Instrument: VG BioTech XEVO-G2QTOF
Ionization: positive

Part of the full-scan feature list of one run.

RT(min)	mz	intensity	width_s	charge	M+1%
11.22	149.025	3.7e2	4	-	-
11.22	531.384	2.8e2	3	-	-
11.22	207.160	2.8e2	0	-	-
11.22	635.415	5.4e2	2	-	-
11.22	249.204	3.5e2	3	-	-
11.22	438.391	2.8e2	1	-	-
11.22	793.252	2.6e2	3	-	-
11.22	354.283	4.7e2	3	-	-
11.22	115.087	2.9e2	3	-	-
11.22	793.240	2.7e2	2	-	-
11.23	355.286	4.0e2	2	-	-
11.23	271.285	5.7e2	2	-	-
11.23	658.505	5.3e2	3	1	39
11.25	399.317	4.2e2	2	-	-
11.25	338.342	3.0e2	4	-	-
11.25	199.178	3.0e2	2	-	-
11.25	217.108	4.1e2	1	-	-
11.25	102.128	3.7e2	3	-	-
11.26	723.465	3.8e2	3	-	-
11.26	289.139	3.4e2	2	-	-
11.26	158.096	3.0e2	3	-	-
11.26	621.280	5.2e2	2	-	-
11.26	487.364	3.3e2	3	-	-
11.26	284.294	3.0e2	1	-	-
11.26	338.347	2.8e2	1	-	-
11.26	359.243	3.2e2	1	-	-
11.26	371.256	5.3e2	3	-	-
11.26	399.318	3.7e2	1	-	-
11.27	537.157	4.5e2	1	-	-
11.27	635.406	5.0e2	1	-	-
11.27	538.161	4.9e2	0	-	-
11.27	679.435	5.9e2	4	-	-
11.27	482.407	4.1e2	2	-	-
11.28	594.273	3.8e2	2	-	-
11.28	560.092	2.7e2	3	-	-
11.28	171.150	5.0e2	6	-	-
11.28	112.089	3.6e2	1	-	-
11.28	130.159	3.5e2	1	-	-
11.28	187.125	3.3e2	1	-	-
11.28	526.434	6.4e2	1	1	38
11.28	614.484	3.3e2	3	-	-
11.28	438.386	3.0e2	1	-	-
11.29	415.275	6.1e2	1	-	-
11.29	526.423	3.7e2	1	-	-
11.29	115.084	3.6e2	1	-	-
11.29	680.442	2.7e2	2	-	-
11.29	399.307	5.7e2	2	-	-
11.29	354.286	2.8e2	4	-	-
11.29	231.097	3.3e2	2	-	-
11.29	429.240	3.9e2	3	-	-
11.29	355.283	3.5e2	1	-	-
11.29	187.129	3.2e2	1	-	-
11.29	236.165	2.6e2	2	-	-
11.29	245.116	5.1e2	2	-	-
11.29	438.380	3.3e2	2	-	-
11.29	526.419	3.1e2	1	-	-
11.29	723.448	2.7e2	1	-	-
11.30	371.260	4.3e2	1	-	-
11.30	130.156	3.5e2	0	-	-
11.31	570.456	4.0e2	1	-	-
11.31	377.323	3.2e2	1	-	-
11.31	399.308	5.7e2	3	1	25
11.31	614.475	3.2e2	1	-	-
11.31	636.411	3.4e2	1	-	-
11.31	289.139	3.0e2	1	-	-
11.31	149.022	2.9e2	1	-	-
11.31	355.287	2.8e2	2	-	-
11.31	174.131	3.8e2	1	-	-
11.31	592.391	3.2e2	1	-	-
11.32	182.191	5.7e2	3	-	-
11.32	139.913	2.7e2	1	-	-
11.32	359.241	4.3e2	0	-	-
11.32	271.273	2.8e2	1	-	-
11.32	112.087	4.3e2	4	-	-
11.32	217.106	4.0e2	2	-	-
11.32	557.106	3.3e2	1	-	-
11.32	526.427	3.2e2	1	-	-
11.33	130.159	4.1e2	2	-	-
11.33	231.100	4.5e2	2	-	-
11.33	679.448	4.4e2	1	-	-
11.33	115.086	3.1e2	1	-	-
11.33	355.276	2.9e2	1	-	-
11.33	289.144	4.6e2	4	-	-
11.33	170.094	3.5e2	1	-	-
11.33	173.078	3.5e2	1	-	-
11.33	557.096	4.0e2	1	-	-
11.34	233.079	4.8e2	3	-	-
11.34	679.426	2.7e2	1	-	-
11.34	679.437	4.4e2	4	-	-
11.34	287.159	6.0e2	1	-	-
11.34	371.260	4.3e2	1	-	-
11.34	526.434	3.9e2	1	-	-
11.34	723.470	3.5e2	3	-	-
11.35	217.109	3.9e2	2	-	-
11.35	679.454	3.0e2	1	-	-
11.35	102.127	2.7e2	1	-	-
11.35	482.407	4.2e2	1	-	-
11.35	429.242	4.1e2	3	-	-
11.35	146.984	4.5e2	1	-	-
11.35	399.316	2.6e2	1	-	-
11.35	112.086	4.1e2	4	-	-
11.35	289.141	3.7e2	1	-	-
11.35	355.280	3.3e2	1	-	-
11.35	359.250	2.7e2	1	-	-
11.36	391.283	2.6e2	1	-	-
11.36	233.079	3.9e2	1	-	-
11.36	526.428	3.3e2	1	-	-
11.36	570.461	3.1e2	3	-	-
11.36	146.980	5.3e2	5	-	-
11.37	289.145	4.7e2	1	-	-
11.37	399.306	4.6e2	1	-	-
11.37	215.125	5.7e2	2	-	-
11.37	112.091	3.7e2	1	-	-
11.37	217.104	4.6e2	4	-	-
11.37	262.182	2.7e2	1	-	-
11.37	355.285	2.8e2	1	-	-
11.38	279.090	5.6e2	1	-	-
11.38	104.106	3.8e2	3	-	-
11.38	385.347	2.8e2	1	-	-
11.38	614.492	3.2e2	1	-	-
11.38	526.440	2.7e2	1	-	-
11.38	484.404	3.0e2	1	-	-
11.38	149.025	2.8e2	1	-	-
11.39	359.239	2.6e2	1	-	-
11.39	187.124	2.9e2	2	-	-
11.39	591.377	4.3e2	2	-	-
11.39	385.351	3.2e2	1	-	-
11.39	272.193	3.0e2	1	-	-
11.39	635.411	5.1e2	1	-	-
11.40	484.409	2.7e2	1	-	-
11.40	371.257	5.4e2	3	-	-
11.40	289.142	5.0e2	1	-	-
11.40	112.089	4.4e2	0	-	-
11.40	473.320	4.0e2	1	-	-
11.40	482.408	2.8e2	1	-	-
11.40	415.280	5.8e2	1	-	-
11.40	171.150	4.6e2	4	-	-
11.40	548.364	2.9e2	1	-	-
11.40	429.298	3.4e2	1	-	-
11.41	407.330	3.8e2	1	-	-
11.41	399.303	2.6e2	0	-	-
11.41	424.298	5.2e2	2	-	-
11.41	171.147	3.5e2	1	-	-
11.41	233.079	5.8e2	2	-	-
11.41	473.325	3.6e2	1	-	-
11.41	407.337	2.8e2	1	-	-
11.42	429.240	4.3e2	5	-	-
11.42	429.233	3.3e2	1	-	-
11.42	115.086	3.2e2	2	-	-
11.43	384.347	4.7e2	2	-	-
11.43	429.248	4.1e2	2	-	-
11.43	171.154	3.2e2	1	-	-
11.43	415.280	5.4e2	4	-	-
11.43	139.914	4.7e2	1	-	-
11.43	415.282	4.1e2	1	-	-
11.43	229.142	5.0e2	6	-	-
11.43	359.240	3.0e2	1	-	-
11.43	547.352	2.9e2	1	-	-
11.44	459.314	4.5e2	1	-	-
11.44	591.386	3.3e2	1	-	-
11.44	443.335	3.1e2	1	-	-
11.44	262.180	3.0e2	1	-	-
11.44	122.924	3.1e2	1	-	-
11.44	229.136	3.0e2	1	-	-
11.44	102.127	2.8e2	3	-	-
11.44	429.234	4.4e2	1	-	-
11.45	354.287	3.2e2	1	-	-
11.45	170.101	2.8e2	1	-	-
11.45	217.106	4.2e2	3	-	-
11.45	158.096	2.9e2	4	-	-
11.45	327.194	2.8e2	3	-	-
11.45	249.204	3.4e2	1	-	-
11.45	171.145	2.6e2	1	-	-
11.46	233.077	5.7e2	1	-	-
11.46	170.097	5.3e2	5	-	-
11.46	182.191	5.8e2	5	-	-
11.46	289.138	5.1e2	1	-	-
11.46	371.256	3.8e2	1	-	-
11.47	217.101	2.7e2	1	-	-
11.47	234.018	2.6e2	2	-	-
11.47	231.094	4.5e2	1	-	-
11.47	217.105	2.9e2	1	-	-
11.47	231.099	3.7e2	2	-	-
11.48	233.080	4.7e2	1	-	-
11.48	215.127	5.8e2	3	-	-
11.48	229.138	3.5e2	1	-	-
11.48	130.159	3.3e2	3	-	-
11.48	459.316	2.8e2	1	-	-
11.48	391.286	2.7e2	1	-	-
11.48	384.349	3.0e2	1	-	-
11.48	503.333	3.5e2	1	-	-
11.48	591.386	3.2e2	1	-	-
11.48	649.124	3.1e2	1	-	-
11.49	679.437	3.3e2	1	-	-
11.49	112.090	2.7e2	1	-	-
11.49	423.307	5.0e2	1	-	-
11.49	429.234	4.8e2	1	-	-
11.49	115.086	3.2e2	0	-	-
11.49	679.444	2.8e2	2	-	-
11.49	233.078	6.2e2	3	-	-
11.49	112.084	3.9e2	2	-	-
11.49	234.022	3.2e2	1	-	-
11.50	236.168	3.0e2	1	-	-
11.50	234.019	3.7e2	1	-	-
11.50	423.308	3.3e2	1	-	-
11.50	249.210	3.5e2	1	-	-
11.51	503.328	2.9e2	1	-	-
11.51	371.259	2.8e2	1	-	-
11.51	187.127	2.7e2	1	-	-
11.51	215.124	5.0e2	2	-	-
11.51	196.066	2.9e2	1	-	-
11.52	231.097	4.6e2	1	-	-
11.52	317.130	2.8e2	0	-	-
11.52	122.924	2.7e2	3	-	-
11.52	629.276	4.0e2	1	-	-
11.52	289.152	2.8e2	2	-	-
11.52	217.107	3.2e2	1	-	-
11.53	693.225	2.9e2	1	-	-
11.53	630.271	3.7e2	2	-	-
11.53	629.287	3.4e2	1	-	-
11.53	689.239	2.8e2	2	-	-
11.53	651.282	5.8e2	2	1	49
11.53	231.101	3.9e2	2	-	-
11.53	655.274	4.4e2	2	-	-
11.53	217.101	3.1e2	1	-	-
11.54	648.248	2.7e2	2	-	-
11.54	289.145	5.2e2	2	-	-
11.54	459.304	3.4e2	2	-	-
11.54	639.280	6.3e2	1	-	-
11.54	215.127	4.8e2	3	-	-
11.54	429.236	4.3e2	1	-	-
11.55	130.159	3.4e2	2	-	-
11.55	415.277	2.7e2	2	-	-
11.55	112.087	6.0e2	1	-	-
11.56	187.128	2.6e2	1	-	-
11.56	146.980	6.2e2	1	-	-
11.56	182.191	5.2e2	2	-	-
11.56	629.278	3.5e2	1	-	-
11.56	215.126	5.2e2	1	-	-
11.56	231.098	3.4e2	1	-	-
11.57	229.144	5.7e2	3	-	-
11.57	371.254	3.2e2	1	-	-
11.57	217.104	3.7e2	4	-	-
11.57	606.286	3.2e2	1	-	-
11.57	609.288	3.0e2	1	-	-
11.57	429.241	5.5e2	2	-	-
11.57	170.097	4.0e2	7	-	-
11.58	215.129	5.2e2	1	-	-
11.58	271.184	4.7e2	1	-	-
11.58	645.238	5.9e2	1	-	-
11.58	102.127	3.5e2	2	-	-
11.58	459.310	2.8e2	1	-	-
11.58	173.077	2.7e2	1	-	-
11.59	503.331	2.7e2	1	-	-
11.60	285.295	2.6e2	1	-	-
11.60	182.190	5.3e2	3	-	-
11.60	273.107	2.8e2	2	-	-
11.60	285.299	3.3e2	1	-	-
11.60	391.283	2.9e2	0	-	-
11.61	289.138	4.9e2	1	-	-
11.61	391.287	2.8e2	1	-	-
11.61	338.341	2.7e2	2	-	-
11.61	122.925	3.5e2	5	-	-
11.61	207.160	2.8e2	3	-	-
11.61	449.197	4.5e2	2	-	-
11.61	170.095	4.1e2	1	-	-
11.61	139.915	3.1e2	4	-	-
11.61	415.280	2.9e2	1	-	-
11.61	433.222	2.9e2	1	-	-
11.61	347.182	2.7e2	1	-	-
11.61	289.143	4.4e2	2	-	-
11.62	368.302	4.0e2	1	-	-
11.62	375.225	3.2e2	1	-	-
11.63	115.087	2.8e2	1	-	-
11.63	547.354	3.2e2	0	-	-
11.63	338.343	2.7e2	2	-	-
11.64	215.128	5.1e2	3	-	-
11.64	289.143	4.6e2	1	-	-
11.64	182.187	3.3e2	1	-	-
11.64	607.292	5.4e2	3	-	-
11.64	217.104	4.4e2	2	-	-
11.65	231.099	4.6e2	2	1	15
11.65	233.077	6.3e2	1	-	-
11.65	347.185	3.1e2	1	-	-
11.65	182.190	5.6e2	3	1	12
11.65	158.097	3.1e2	1	-	-
11.65	122.922	3.6e2	2	-	-
11.65	130.160	3.1e2	1	-	-
11.65	459.313	2.8e2	1	-	-
11.65	174.128	6.1e2	5	-	-
11.66	217.107	5.1e2	1	-	-
11.66	189.053	2.6e2	1	-	-
11.66	215.128	6.1e2	1	-	-
11.66	233.080	5.3e2	1	-	-
11.67	234.019	4.3e2	1	-	-
11.67	289.139	3.8e2	1	-	-
11.67	104.107	4.5e2	3	-	-
11.67	102.127	2.8e2	1	-	-
11.68	368.303	2.9e2	4	-	-
11.68	415.280	4.2e2	2	-	-
11.68	271.978	3.5e2	1	-	-
11.68	249.207	4.2e2	3	-	-
11.68	196.061	2.9e2	2	-	-
11.69	393.286	3.2e2	1	-	-
11.69	112.086	3.4e2	1	-	-
11.69	432.245	4.1e2	2	-	-
11.69	150.025	2.8e2	1	-	-
11.69	804.542	4.0e2	2	-	-
11.69	503.329	3.4e2	1	-	-
11.69	261.146	2.7e2	1	-	-
11.70	170.096	5.0e2	2	-	-
11.70	249.205	4.1e2	2	-	-
11.70	171.153	2.9e2	1	-	-
11.70	174.124	3.5e2	1	-	-
11.70	234.018	5.5e2	1	-	-
11.70	280.164	3.0e2	1	-	-
11.70	122.925	2.8e2	1	-	-
11.71	233.076	3.6e2	1	-	-
11.71	354.289	2.9e2	2	-	-
11.71	261.153	2.8e2	1	-	-
11.71	233.083	3.0e2	2	-	-
11.71	112.089	3.2e2	0	-	-
11.71	803.547	2.9e2	1	-	-
11.72	393.291	5.5e2	3	-	-
11.72	104.107	3.9e2	2	-	-
11.72	207.158	3.7e2	1	-	-
11.72	173.079	2.9e2	3	-	-
11.72	547.368	3.0e2	2	-	-
11.72	359.240	2.7e2	1	-	-
11.72	259.147	2.6e2	1	-	-
11.73	414.263	3.1e2	1	-	-
11.73	372.320	5.8e2	2	-	-
11.73	129.054	3.2e2	2	-	-
11.73	171.151	5.2e2	2	1	20
11.73	279.164	4.0e2	1	-	-
11.73	233.079	5.6e2	4	-	-
11.74	402.357	5.2e2	2	-	-
11.74	783.578	3.1e2	1	1	30
11.74	231.098	2.7e2	0	-	-
11.74	139.914	3.1e2	5	-	-
11.74	259.190	2.7e2	1	-	-
11.74	411.271	6.4e2	2	-	-
11.74	368.307	3.7e2	3	-	-
11.74	415.279	3.2e2	1	-	-
11.74	402.349	2.7e2	1	-	-
11.74	245.116	6.2e2	2	-	-
11.74	431.243	6.2e2	1	-	-
11.74	182.191	4.5e2	1	-	-
11.75	234.023	4.8e2	1	-	-
11.75	368.301	2.9e2	2	-	-
11.75	279.159	3.0e2	2	-	-
11.75	338.343	3.7e2	3	-	-
11.75	411.279	2.8e2	1	-	-
11.75	271.976	2.6e2	1	-	-
11.75	102.128	3.1e2	1	-	-
11.76	182.193	4.1e2	1	-	-
11.76	271.979	3.2e2	1	-	-
11.77	392.280	3.4e2	1	-	-
11.77	338.340	2.8e2	1	-	-
11.77	503.336	3.0e2	1	-	-
11.77	215.126	5.4e2	4	-	-
11.77	809.537	2.6e2	1	-	-
11.77	410.270	4.1e2	1	-	-
11.77	354.286	3.8e2	1	-	-
11.77	422.310	2.9e2	1	-	-
11.78	173.080	2.6e2	1	-	-
11.78	231.102	5.4e2	1	-	-
11.78	392.293	2.8e2	1	-	-
11.78	375.217	6.0e2	2	-	-
11.78	130.158	2.8e2	2	-	-
11.78	103.956	2.7e2	2	-	-
11.79	130.160	3.4e2	2	-	-
11.79	393.293	6.1e2	1	1	22
11.79	422.300	2.9e2	1	-	-
11.79	174.129	5.4e2	3	-	-
11.79	249.206	4.3e2	2	-	-
11.79	289.154	3.1e2	1	-	-
11.79	115.087	2.6e2	1	-	-
11.79	122.925	3.1e2	4	-	-
11.80	547.358	3.2e2	1	-	-
11.80	149.027	3.0e2	1	-	-
11.80	207.159	3.1e2	1	-	-
11.80	199.182	3.2e2	1	-	-
11.80	187.126	3.3e2	1	-	-
11.80	317.138	3.2e2	1	-	-
11.80	234.020	6.4e2	3	-	-
11.80	189.052	3.2e2	1	-	-
11.81	249.205	3.9e2	1	-	-
11.81	368.304	3.0e2	3	-	-
11.82	149.023	3.4e2	1	-	-
11.82	231.101	4.0e2	2	-	-
11.82	207.161	3.0e2	1	-	-
11.83	158.097	3.1e2	4	-	-
11.83	430.247	2.6e2	2	1	33
11.83	354.288	3.9e2	1	-	-
11.84	245.118	5.4e2	1	-	-
11.84	217.104	3.7e2	1	-	-
11.84	249.209	3.2e2	2	-	-
11.84	196.065	4.7e2	1	-	-
11.84	139.914	3.2e2	3	-	-
